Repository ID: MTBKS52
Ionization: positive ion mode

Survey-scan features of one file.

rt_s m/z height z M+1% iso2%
1055 702.691 3.8e1 - - -
1055 531.389 3.2e1 - - -
1055 587.525 3.0e1 - - -
1055 714.683 2.3e1 1 65 -
1055 803.792 1.5e1 - - -
1055 1127.783 1.1e1 - - -
1055 526.419 1.1e1 - - -
1056 567.566 3.9e1 - - -
1056 684.642 3.4e1 - - -
1056 870.783 3.0e1 - - -
1056 629.567 3.3e1 - - -
1056 686.432 2.5e1 - - -
1056 102.127 2.4e1 - - -
1056 197.978 2.0e1 - - -
1057 524.507 5.8e1 - - -
1057 802.787 4.5e1 - - -
1057 537.915 4.4e1 - - -
1057 605.907 4.2e1 - - -
1057 693.703 2.3e1 - - -
1057 515.886 1.8e1 - - -
1057 651.875 2.0e1 - - -
1057 1482.662 1.9e1 - - -
1057 964.763 1.7e1 - - -
1058 583.594 4.4e1 - - -
1058 647.629 4.2e1 - - -
1058 1278.702 2.5e1 - - -
1058 1008.791 2.3e1 - - -
1058 1346.701 2.1e1 - - -
1058 536.886 1.8e1 - - -
1058 855.830 1.7e1 - - -
1058 579.548 5.3e1 - - -
1058 605.586 4.3e1 - - -
1058 809.862 4.2e1 - - -
1058 870.770 4.1e1 - - -
1058 1006.749 3.5e1 - - -
1058 537.512 3.5e1 - - -
1058 635.897 2.4e1 - - -
1058 643.591 2.2e1 - - -
1058 447.898 2.2e1 - - -
1058 716.691 2.1e1 - - -
